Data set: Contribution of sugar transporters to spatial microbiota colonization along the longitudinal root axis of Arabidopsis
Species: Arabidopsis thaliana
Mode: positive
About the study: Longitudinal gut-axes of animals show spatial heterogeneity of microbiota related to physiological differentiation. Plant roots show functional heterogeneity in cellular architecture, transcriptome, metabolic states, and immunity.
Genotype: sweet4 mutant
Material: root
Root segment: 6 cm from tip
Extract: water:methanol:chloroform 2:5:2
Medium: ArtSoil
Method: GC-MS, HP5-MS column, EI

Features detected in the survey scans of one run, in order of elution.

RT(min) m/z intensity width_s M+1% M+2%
17.09 497.1 2.4e3 2 35 29
17.09 432.2 2.3e3 2 - -
17.09 153.0 2.3e3 5 - -
17.09 306.1 2.1e3 2 - -
17.09 389.1 2.0e3 2 37 -
17.09 371.1 1.5e3 3 - -
17.10 191.0 1.1e4 3 - -
17.10 255.1 7.4e3 2 - -
17.10 587.3 6.4e3 2 43 27
17.10 369.1 5.4e3 2 - -
17.10 270.1 5.2e3 2 - -
17.10 305.1 4.1e3 2 - -
17.10 225.0 3.7e3 3 - -
17.10 394.1 3.3e3 2 38 24
17.10 407.1 3.3e3 2 38 -
17.10 370.1 3.2e3 2 - -
17.10 433.2 3.1e3 2 45 20
17.10 245.1 2.8e3 3 - -
17.10 169.0 2.6e3 3 - -
17.10 308.0 2.4e3 2 30 15
17.10 193.0 2.4e3 3 - -
17.10 231.0 2.0e3 4 - -
17.10 383.0 1.9e3 2 32 27
17.10 190.0 1.8e3 4 - -
17.10 267.0 1.5e3 3 - -
17.10 151.0 1.4e3 6 - -
17.10 422.1 7.0e3 2 41 24
17.10 318.1 5.2e3 2 - -
17.10 387.1 2.7e3 2 - -
17.10 319.1 1.9e3 2 - -
17.11 332.1 1.5e3 4 - -
17.12 253.0 2.6e3 3 - -
17.12 298.0 1.8e3 2 - -
17.12 329.0 1.5e3 4 - -
17.12 100.0 8.0e3 2 - -
17.12 115.0 7.2e3 2 - -
17.12 244.1 5.5e3 3 - -
17.12 259.1 5.2e3 2 26 16
17.12 297.1 4.9e3 2 - -
17.12 114.1 2.9e3 1 - -
